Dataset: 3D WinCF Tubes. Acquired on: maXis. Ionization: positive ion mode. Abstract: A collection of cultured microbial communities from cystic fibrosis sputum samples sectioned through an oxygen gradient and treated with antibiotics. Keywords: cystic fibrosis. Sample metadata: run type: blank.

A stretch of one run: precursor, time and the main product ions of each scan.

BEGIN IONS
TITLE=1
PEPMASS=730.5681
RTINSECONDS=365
136.0034 75
147.1273 108
167.1395 77
168.0325 105
176.0672 93
179.0110 98
183.1304 83
184.0734 999
190.0161 100
199.1413 83
267.9962 78
282.0318 83
289.3095 87
290.1419 88
293.1633 78
305.2597 97
323.9880 75
335.8962 78
339.2877 314
359.9913 75
370.9243 78
379.0272 123
384.9990 87
393.2888 93
401.0935 88
434.8389 85
434.9591 77
514.9489 78
525.8185 93
545.9877 115
566.1107 102
569.9151 83
589.6832 98
596.0433 122
608.1548 93
672.3631 87
END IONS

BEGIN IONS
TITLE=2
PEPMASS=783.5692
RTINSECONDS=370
86.0969 125
120.0785 94
125.0009 95
132.9857 105
136.0753 89
146.9827 95
167.0831 120
170.9908 94
184.0730 999
184.0975 80
185.0670 69
185.0941 97
188.1028 68
199.1918 83
214.1617 78
221.0438 94
244.0267 66
257.1000 80
261.1576 80
278.9526 68
353.9782 78
360.2064 68
361.3278 80
390.3535 66
485.0110 72
538.7842 85
558.0565 81
566.1203 86
598.0690 66
600.9553 97
611.8471 80
663.3320 78
677.0208 69
723.4843 114
725.6306 71
741.4756 80
END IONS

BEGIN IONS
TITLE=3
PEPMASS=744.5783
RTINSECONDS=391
95.0890 173
109.0995 125
140.1422 113
153.1013 156
162.0514 120
168.0348 123
172.0162 156
184.0732 999
185.0758 265
193.1581 149
195.0080 137
199.1746 113
244.0894 130
259.1083 111
308.2884 123
392.1615 118
406.9184 130
430.9214 142
450.1423 118
484.7781 118
485.0101 113
486.8418 116
515.1736 118
516.7269 125
549.3643 147
599.2887 120
603.5275 219
603.6228 135
604.5389 327
604.5951 154
605.5549 111
607.8646 111
614.9082 113
646.2042 169
705.4781 130
744.5787 123
END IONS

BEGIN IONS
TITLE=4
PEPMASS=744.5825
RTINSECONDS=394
52.0026 95
107.0695 74
120.9710 83
133.9686 83
137.1300 77
183.1222 76
184.0245 86
184.0714 999
195.0027 64
216.0683 70
217.1918 95
227.1709 64
231.1026 71
263.2400 80
265.1205 70
267.2610 66
300.0513 70
322.1513 84
376.3535 92
377.7740 66
404.0167 80
504.3531 79
529.0322 73
534.9698 71
546.1035 93
585.0770 77
597.0868 74
603.5439 150
603.6038 84
604.5428 108
605.5414 147
610.9077 68
626.0998 68
680.0597 83
741.4857 66
744.5836 74
END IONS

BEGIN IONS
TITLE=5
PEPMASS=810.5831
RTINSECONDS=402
98.9818 194
112.0610 159
113.1283 120
120.9610 170
146.9752 122
181.1930 117
184.0737 999
186.0768 112
199.1746 120
208.0023 170
240.9585 114
275.0909 157
306.9495 114
311.1360 138
361.2727 138
363.3478 112
387.2874 112
493.8408 135
516.2706 114
548.2978 120
584.7446 159
598.6075 117
605.5328 175
624.9209 112
625.4897 128
626.4972 120
627.5309 186
628.5327 271
631.8875 128
639.8024 125
665.8315 191
695.0499 178
722.4465 117
725.1045 135
756.5568 199
808.5731 114
END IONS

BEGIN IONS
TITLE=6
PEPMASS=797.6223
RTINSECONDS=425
86.0967 73
131.0349 83
136.1214 68
164.0033 135
168.0631 58
184.0719 999
184.9855 54
185.0730 179
186.8376 59
201.0728 72
205.0898 57
207.9895 68
256.1887 71
272.0396 81
288.9507 67
343.2143 86
402.9820 55
407.8371 57
434.9831 55
478.3609 76
499.3247 63
527.3411 61
556.7833 62
597.1346 77
603.5688 58
614.4497 67
650.3544 79
715.7350 81
755.4890 76
763.4819 58
764.4709 61
781.4878 66
794.5737 58
794.6353 64
794.7250 55
795.6050 64
END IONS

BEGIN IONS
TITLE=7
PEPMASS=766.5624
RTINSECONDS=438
86.1023 45
89.0564 40
118.0610 44
164.0120 89
184.0722 999
184.1161 40
185.0744 171
186.0744 53
299.9341 57
341.3019 42
342.2981 37
344.3866 37
372.9941 42
388.2858 48
404.9760 59
426.0003 53
463.9498 38
553.1870 43
577.5143 46
578.5226 38
579.0002 43
579.5330 89
584.5045 40
598.5008 50
623.4948 38
625.5176 40
627.5248 267
628.5372 52
628.5839 44
629.5381 59
645.5325 42
694.5419 55
707.5027 49
762.5936 42
763.4824 38
766.5714 41
END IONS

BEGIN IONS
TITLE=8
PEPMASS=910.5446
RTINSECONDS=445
133.1025 102
140.0676 89
146.9778 130
157.1021 98
176.0338 102
252.0598 97
272.2465 110
283.0159 999
287.0382 134
287.9921 87
391.2962 104
505.3360 110
507.3261 93
548.9222 104
552.2573 95
567.2412 89
589.3015 97
594.4617 98
627.5301 154
628.5389 212
629.5504 91
649.5073 149
650.5256 102
651.5140 136
724.4969 117
725.5548 91
726.5672 91
757.5237 100
762.3352 108
782.5754 128
782.6283 134
824.6021 93
837.5190 110
878.3738 104
907.5624 123
908.5407 130
END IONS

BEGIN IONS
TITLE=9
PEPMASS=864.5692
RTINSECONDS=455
135.1121 147
151.1350 114
184.0713 134
229.0743 132
231.7962 185
264.2987 147
313.2893 118
326.2422 123
337.2670 299
339.2925 123
341.2984 156
348.1375 116
363.2910 165
371.3795 147
397.1493 116
437.2292 145
478.3264 116
506.7171 120
542.9441 116
548.5586 123
567.6955 123
586.2552 138
601.5123 285
602.5208 350
603.5330 999
604.5334 272
605.5573 230
607.3649 114
621.4771 114
676.6242 201
698.4766 118
723.4751 152
749.5103 118
756.5426 134
771.5228 152
792.4742 154
END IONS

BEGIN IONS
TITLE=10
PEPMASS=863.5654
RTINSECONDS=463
101.0675 99
184.0735 396
220.0252 136
247.2418 125
249.2557 144
258.0985 101
267.2631 168
274.0800 101
287.9956 153
325.0479 108
337.2710 110
341.3040 105
402.2806 112
412.3141 131
504.3466 108
516.2621 116
521.2607 116
581.2751 99
583.3282 99
601.5173 366
603.5345 999
603.6479 110
604.5369 355
605.5435 278
633.5183 99
664.2944 134
675.6193 250
677.6255 116
697.4709 105
738.2416 123
758.5256 116
766.6116 116
808.5719 168
815.5056 123
825.5446 114
860.5142 116
END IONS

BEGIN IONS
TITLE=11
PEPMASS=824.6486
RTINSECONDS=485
93.0686 63
164.0013 87
166.9240 103
181.0999 76
183.8901 71
184.0730 999
185.0784 121
223.9678 59
256.0750 60
264.2704 83
274.0837 80
289.2863 68
290.0983 64
373.3177 69
418.2902 59
444.3254 85
479.4022 60
504.3273 59
542.4686 63
565.5346 62
617.0612 72
617.6045 62
638.5730 65
657.6415 62
668.6373 64
687.6091 68
713.5320 68
723.5338 63
734.5673 67
756.5430 150
757.5493 76
763.5339 63
782.5744 59
792.6387 68
796.7688 60
822.6434 76
END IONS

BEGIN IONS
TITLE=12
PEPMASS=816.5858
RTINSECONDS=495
81.0702 48
85.0998 39
86.0943 108
98.0603 40
138.0509 43
146.9798 62
184.0723 999
184.1120 43
185.0734 217
204.0863 46
207.9953 72
208.9884 40
279.2709 40
287.2434 40
289.9417 42
308.2918 47
341.3137 46
366.1402 74
503.4065 39
627.5249 64
628.5342 62
629.5380 56
630.5584 40
631.5621 74
633.5803 46
672.6414 41
697.4838 40
757.5106 104
758.5200 110
759.5431 43
760.5280 48
760.6345 51
761.5444 42
814.5549 60
814.6479 43
816.5795 99
END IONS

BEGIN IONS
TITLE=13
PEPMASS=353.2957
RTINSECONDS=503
54.9842 166
58.0749 218
58.9767 151
86.0995 283
91.0900 129
96.0761 209
100.0684 200
104.0101 175
113.0753 157
124.9984 206
161.0733 141
166.0562 221
171.1046 151
182.0660 148
184.0712 999
185.0755 307
198.1795 148
211.0392 160
212.1959 105
221.1908 212
230.1369 129
231.1243 151
235.2466 194
246.2293 141
252.1223 126
264.2635 138
265.2330 117
265.2727 160
266.2738 169
271.1612 191
294.0866 52
313.2992 132
317.3127 197
338.3368 108
END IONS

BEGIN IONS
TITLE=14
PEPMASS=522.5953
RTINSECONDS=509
85.0833 94
123.1164 82
184.0755 208
213.0600 108
270.3124 92
280.1052 90
291.1173 80
298.3385 106
327.6725 100
331.2121 86
374.1619 86
375.0930 92
375.9829 90
403.1017 133
406.2368 82
431.3257 94
468.2626 135
472.4618 84
480.4240 73
504.4149 69
522.5972 999
END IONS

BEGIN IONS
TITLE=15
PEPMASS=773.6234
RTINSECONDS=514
184.0729 999
185.0763 108
361.2754 69
385.2756 70
386.2774 44
387.2862 46
587.5367 30
628.5352 32
629.5462 61
630.5543 56
723.4971 39
760.5950 38
769.5989 65
770.6035 157
771.6104 180
773.6227 34
END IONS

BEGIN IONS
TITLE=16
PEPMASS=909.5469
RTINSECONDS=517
119.0851 147
146.9837 207
151.1133 185
162.0745 142
178.0495 128
184.0719 169
246.1679 131
247.1610 128
265.0042 139
274.9695 155
283.0193 999
284.0205 267
339.2858 128
341.3087 267
478.3452 142
503.4165 155
505.2200 131
545.3424 169
605.3101 223
627.5273 161
628.5453 574
629.5462 408
630.5531 479
631.5511 161
649.5212 275
649.6514 136
650.5151 201
651.5505 142
652.6442 133
678.1696 128
756.5317 152
765.5718 161
766.5756 291
782.5553 180
786.6071 163
909.5568 541
END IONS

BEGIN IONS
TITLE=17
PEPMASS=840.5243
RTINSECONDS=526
91.0524 68
95.0814 70
112.1137 66
125.0019 123
131.0829 64
138.0511 91
146.9850 67
165.1588 63
176.0761 63
184.0733 999
185.0754 80
208.0041 74
265.2565 66
305.9825 107
364.2886 84
577.5167 110
652.5472 72
653.5495 92
654.6184 84
654.6767 82
661.5562 82
671.5280 71
709.5590 68
723.4930 64
749.5026 66
756.5520 102
758.5421 99
775.5430 67
781.6258 87
782.5588 140
782.8121 66
783.5186 66
783.5865 90
784.5349 83
793.6226 67
798.6257 66
END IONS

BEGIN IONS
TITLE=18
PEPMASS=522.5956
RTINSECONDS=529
86.0967 42
184.0728 38
270.3133 94
271.1616 43
271.3122 26
283.1812 35
287.0244 38
316.1068 30
385.3532 38
400.9255 37
434.9748 28
454.7172 31
458.1104 34
479.2048 47
481.2130 51
482.8497 34
504.3435 45
520.5703 34
521.0240 23
522.5969 999
END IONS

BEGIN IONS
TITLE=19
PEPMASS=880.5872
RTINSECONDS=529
123.0811 156
146.9839 217
184.0725 999
185.0767 138
250.1097 101
265.2528 151
267.2672 127
283.0165 171
295.9843 149
305.9785 101
325.0976 125
341.3056 103
350.2435 120
399.2158 116
402.3278 116
425.2987 127
507.3435 103
551.5142 158
594.4223 110
601.5032 145
601.5373 169
602.5254 184
603.5349 215
604.5406 228
604.6242 103
697.5016 112
743.5215 129
743.5703 107
746.5021 105
760.5900 129
784.5918 105
809.6281 120
810.5673 129
820.5515 112
868.5908 105
878.6204 105
END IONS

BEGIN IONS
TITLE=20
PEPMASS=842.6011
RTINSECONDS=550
98.1039 100
135.1194 111
139.1443 95
146.9819 164
178.1220 177
179.1256 123
184.0726 999
185.0782 262
204.0838 111
261.1610 80
279.1620 111
306.9887 91
314.2585 86
339.2861 170
541.1404 98
578.5161 105
579.5280 91
599.1736 89
638.5557 89
653.5508 82
654.5585 93
655.6088 105
666.4594 84
684.6201 84
723.4942 139
724.5071 80
772.4913 84
782.5725 275
783.5731 100
783.6144 111
784.5289 127
784.5924 182
787.1409 80
787.5719 153
788.6228 100
840.5852 200
END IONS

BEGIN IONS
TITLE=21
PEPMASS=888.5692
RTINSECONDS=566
107.0829 160
133.0980 129
139.1134 147
163.1490 179
177.1564 113
184.0719 219
185.0694 131
187.1576 127
189.1591 115
215.1778 120
223.0845 118
245.2295 118
261.2149 133
269.2208 262
283.0218 411
283.0709 165
285.0208 115
288.2382 133
339.7430 131
341.3040 120
342.3094 120
370.3420 133
396.3494 149
398.3783 145
604.6098 160
627.5345 999
627.6671 147
628.5356 337
629.3565 136
629.5463 445
630.5524 237
740.5489 147
746.5658 118
825.4065 115
832.5609 124
885.5423 190
END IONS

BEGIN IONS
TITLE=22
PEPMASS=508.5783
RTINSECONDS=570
95.0812 83
184.0673 85
212.1961 70
256.2489 101
270.2816 113
283.3148 85
284.2993 91
284.3329 85
286.3073 50
299.3177 91
337.3104 99
346.2702 66
355.0327 133
360.3299 91
366.0922 81
403.1892 68
409.9391 95
426.2623 72
465.3846 54
494.3705 87
502.7863 50
505.4420 64
505.9963 48
506.5673 149
508.5785 999
END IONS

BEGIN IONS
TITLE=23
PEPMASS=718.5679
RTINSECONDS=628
86.0991 38
113.0985 37
164.0095 71
166.0638 32
173.1152 31
184.0718 999
184.1039 58
185.0736 118
239.2330 30
245.2320 34
265.2458 63
275.8194 40
303.0812 31
415.3212 31
525.3515 32
577.5162 160
578.5166 37
603.5285 46
605.5520 32
679.4705 45
718.5630 86
END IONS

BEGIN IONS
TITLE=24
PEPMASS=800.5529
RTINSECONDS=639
83.0492 107
108.0940 102
121.1019 89
124.9983 83
164.0064 312
184.0725 999
185.0714 209
194.9980 256
260.1298 89
265.2623 86
337.2811 114
359.2627 85
361.2711 202
385.2865 83
388.2851 82
389.3248 112
460.1460 79
522.5764 85
617.5129 79
625.5613 91
656.5736 82
656.6143 91
659.5823 82
660.5352 83
722.8090 107
744.5765 140
757.5119 268
758.5110 155
758.5785 95
761.5413 128
796.5168 191
796.5909 132
797.5232 227
798.5322 282
798.6178 101
800.5506 235
END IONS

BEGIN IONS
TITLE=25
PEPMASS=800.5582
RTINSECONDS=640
87.0439 62
104.1017 97
120.9658 137
145.9963 66
146.9819 115
163.1418 84
164.0103 247
167.9759 76
184.0725 999
186.0742 77
195.0176 97
197.0288 74
199.1161 73
295.1751 70
346.3489 68
361.2739 118
429.2939 77
447.2882 86
462.2181 73
621.4980 91
637.5486 101
638.5753 62
656.5673 85
657.5556 65
744.4830 65
745.5845 65
757.5082 151
758.5253 110
792.5799 78
796.5361 254
797.5281 131
797.6317 64
798.5386 203
798.6133 101
798.6346 114
800.5537 156
END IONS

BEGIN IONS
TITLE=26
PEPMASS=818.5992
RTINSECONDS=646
83.9998 92
86.0971 216
97.0633 88
146.9799 185
147.9899 97
163.8055 93
164.0129 183
175.1047 119
184.0719 999
185.0712 354
185.1135 104
186.0748 110
267.2653 90
283.2595 101
329.2450 110
333.3154 92
522.3932 90
577.3632 90
630.5449 97
633.5334 97
635.5255 140
635.5692 104
636.5612 124
746.4280 119
746.5118 104
757.5084 309
758.5179 178
759.5353 156
760.5140 104
761.5339 90
774.5273 88
776.5923 119
814.8186 97
815.5565 117
816.6051 322
816.6622 156
END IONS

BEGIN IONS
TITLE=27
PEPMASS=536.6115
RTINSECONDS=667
81.0702 119
86.0930 92
87.9753 94
119.0978 106
133.0863 86
164.9236 76
215.0669 81
226.1561 82
254.2798 114
256.2643 84
257.2621 98
264.2663 78
268.2972 108
278.9686 82
281.3276 87
282.2018 105
282.2776 999
282.3488 103
283.2812 209
283.3183 162
284.2964 78
299.3081 176
301.3100 87
302.3141 84
303.2272 79
310.3000 105
327.3344 87
341.8494 87
421.2416 106
434.9458 89
492.5546 97
533.3504 84
534.3762 87
534.5640 100
534.5954 120
536.6082 341
END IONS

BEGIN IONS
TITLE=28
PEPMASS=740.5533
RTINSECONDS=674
57.9251 52
91.0579 49
99.0826 68
120.9720 45
123.1142 41
146.9824 39
147.0089 51
156.1837 51
164.0026 40
181.0618 62
184.0718 999
185.0758 118
253.1242 45
263.2589 44
290.2936 45
294.2870 80
295.1674 65
312.1501 61
332.1678 38
337.2740 40
379.2705 53
452.4816 38
466.5606 42
476.2588 58
476.3108 45
482.3621 38
542.4944 60
565.3765 40
580.5170 39
599.5025 51
602.6021 43
603.5332 171
679.4419 40
681.4850 51
683.5052 47
740.5500 94
END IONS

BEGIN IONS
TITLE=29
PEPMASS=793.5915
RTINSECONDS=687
86.0990 116
87.1017 104
117.0894 85
120.9650 85
134.0934 95
146.9804 178
147.9851 80
176.9933 85
184.0145 99
184.0734 999
185.0739 234
185.9897 122
289.1652 80
339.2864 85
349.1971 87
581.4165 102
587.5386 114
588.5343 113
603.5516 90
604.5421 85
609.5298 119
610.5311 96
629.5792 83
653.5645 87
655.5716 145
695.8400 90
727.5514 85
731.5063 132
733.0847 82
733.5179 326
733.5816 92
734.5165 221
735.5157 163
753.0364 82
789.7025 92
793.5955 295
END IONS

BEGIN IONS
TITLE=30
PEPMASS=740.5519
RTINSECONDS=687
81.0742 64
124.9991 57
136.9584 56
147.0170 49
164.0105 101
175.1469 59
182.0137 47
184.0729 999
185.0712 135
205.9002 76
227.1719 61
265.2576 78
306.2724 54
361.2762 49
439.1956 48
481.3465 52
482.3525 68
535.5010 54
537.5225 49
551.5079 89
599.5790 58
603.5287 72
604.5348 63
604.5739 68
617.5269 71
619.5292 50
668.6131 55
669.5901 50
681.4849 56
682.5052 57
683.4899 79
695.4730 51
699.4735 55
733.4023 55
738.5904 71
740.5622 78
END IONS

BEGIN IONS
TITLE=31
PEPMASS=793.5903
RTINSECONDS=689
83.0894 65
87.0983 57
107.0862 69
126.0858 56
131.0876 47
146.9817 315
147.9848 60
183.8954 56
184.0722 999
284.1830 76
352.2789 52
414.2546 49
445.2686 47
492.3369 52
503.3233 47
545.4404 47
552.3238 54
587.5365 60
588.5340 68
589.5526 51
590.5532 50
609.5257 105
610.5257 59
612.5438 69
650.5288 51
655.5556 56
733.5111 330
734.5117 148
735.5217 88
737.5143 47
750.4993 57
753.5311 54
789.5250 55
790.5739 64
791.5447 53
793.5898 162
END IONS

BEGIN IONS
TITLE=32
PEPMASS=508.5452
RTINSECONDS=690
85.1000 42
90.9766 83
102.0953 38
110.1001 32
133.0843 62
172.1861 38
186.1802 40
213.0054 33
228.2330 36
229.9963 35
248.9076 40
254.2456 62
255.2845 41
256.2633 76
256.2997 44
257.3008 46
258.2627 36
270.3131 37
282.2826 69
283.2554 64
284.2955 70
287.1799 34
298.1229 34
312.3195 39
343.2408 38
350.0546 38
381.3102 32
387.7852 35
395.0294 32
434.8390 37
441.6555 33
463.8563 52
464.5158 33
488.6602 32
491.5428 33
508.5463 999
END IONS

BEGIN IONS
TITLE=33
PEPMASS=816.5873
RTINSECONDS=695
89.0564 147
97.0609 110
119.0826 130
146.9792 329
166.0641 159
171.1153 116
184.0722 999
208.9982 114
265.2723 165
283.2648 103
308.3023 124
354.2917 126
399.2158 101
446.0268 151
466.2646 112
541.0464 118
552.4997 112
590.8171 103
605.4604 97
611.0200 128
613.4100 116
629.5491 157
635.5404 128
746.5074 136
747.5056 259
748.5549 114
756.5563 170
757.5117 168
757.5608 242
759.5326 95
760.5482 110
760.5869 128
782.5663 118
812.5665 99
812.6118 134
813.5527 112
END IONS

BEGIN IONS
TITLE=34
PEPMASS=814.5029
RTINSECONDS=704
60.8993 131
115.0760 138
120.9670 108
124.9323 106
146.9809 549
164.9906 116
177.1121 142
184.0730 999
207.9969 273
283.2693 106
309.1803 121
318.1614 123
450.3001 99
479.3417 120
487.3438 118
573.0433 99
573.5027 123
603.3907 101
628.5187 260
633.5119 121
669.0132 118
697.4727 149
697.5916 127
746.5007 114
746.5515 105
748.5743 114
756.5502 312
757.5096 125
757.5237 99
757.5443 183
758.5262 133
758.5738 99
760.5800 129
761.5693 108
811.6407 106
812.5209 114
END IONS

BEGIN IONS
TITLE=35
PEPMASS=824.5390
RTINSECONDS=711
104.1037 91
135.1308 110
146.9816 146
165.0540 100
184.0718 931
185.0732 235
186.0777 138
219.0768 123
227.9747 127
235.0994 97
246.0772 136
263.0875 95
275.9657 91
279.0880 176
307.0817 241
307.1484 102
308.0902 138
335.1460 108
363.2800 112
381.1498 248
382.1613 300
397.2289 93
422.9167 106
441.3503 95
500.4811 99
551.5126 214
573.5051 112
639.5508 93
697.4715 400
698.4849 127
756.5497 999
756.6158 193
757.5570 148
758.5501 197
758.5820 118
822.5516 201
END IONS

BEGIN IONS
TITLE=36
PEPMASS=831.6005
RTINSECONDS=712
86.8883 118
146.9878 118
184.0727 327
185.0917 154
208.9316 126
221.1358 111
245.0871 145
263.1310 118
267.0867 188
280.9786 143
285.1037 182
287.1130 113
364.1641 113
382.1419 143
390.2676 124
399.2251 130
465.2305 116
560.3748 135
596.1559 118
652.5181 212
698.4998 120
719.4775 156
745.4892 197
746.6171 178
760.5652 116
766.5715 118
773.5132 113
774.5240 152
775.3343 120
775.5220 175
786.5223 152
813.7597 118
828.4618 116
828.5476 120
829.4769 116
831.5962 999
END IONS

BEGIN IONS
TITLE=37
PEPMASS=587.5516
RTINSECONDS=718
90.9750 116
124.0830 133
128.0154 107
132.9908 118
133.0825 92
142.9433 116
162.0473 111
176.0664 129
230.9841 99
244.9228 116
257.8602 75
273.1408 105
274.1141 101
275.0661 107
316.8301 88
329.2598 131
347.2387 94
356.8878 81
361.1705 90
436.4588 64
443.3131 64
449.2933 84
466.5335 88
480.5097 75
494.5728 81
496.9319 60
506.2859 66
518.9600 58
558.3686 66
585.5078 81
585.5463 90
587.5485 999
END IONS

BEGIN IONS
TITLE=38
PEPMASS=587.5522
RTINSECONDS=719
129.0635 142
195.9988 103
216.9235 144
217.0846 101
225.0826 97
226.9535 118
244.9385 86
256.2349 108
309.9295 65
312.0469 86
312.2998 105
353.9088 56
358.9038 110
378.1239 95
434.4638 86
476.9825 108
480.5710 67
485.6657 54
563.7131 121
584.6331 71
585.4646 69
585.5274 62
585.6766 88
585.8161 136
586.0471 69
587.5512 999
END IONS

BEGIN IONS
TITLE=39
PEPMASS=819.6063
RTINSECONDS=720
47.0736 126
146.9794 304
163.1399 137
165.0089 118
167.9792 111
184.0743 999
198.9767 129
205.1053 161
218.9573 135
355.1852 124
383.2398 122
455.2333 111
539.4282 107
611.3091 135
613.5582 229
614.5738 111
635.5370 268
639.5450 114
641.5827 133
679.5814 116
697.4965 167
701.9791 111
756.5557 285
757.5663 210
758.5757 107
759.5444 191
760.5359 287
760.6094 109
762.4931 124
762.5838 165
763.5529 105
775.5227 109
810.5897 107
816.5433 126
817.6027 114
819.6050 266
END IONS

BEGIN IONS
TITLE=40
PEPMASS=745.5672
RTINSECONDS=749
53.0373 63
98.9825 75
104.1043 52
125.0906 67
133.0828 56
135.1178 95
139.0746 67
147.0125 52
164.0074 67
178.0585 72
184.0747 999
185.0755 56
246.0009 71
257.0792 52
258.2311 54
265.2505 57
280.2672 57
337.1965 59
337.2695 94
344.8726 108
453.3484 58
482.3425 55
491.3341 62
499.5508 63
561.3235 68
562.6052 60
565.5513 60
603.5389 178
604.5345 86
605.5485 82
607.5005 54
609.5368 94
633.4307 80
685.4872 63
707.4957 70
745.5643 614
END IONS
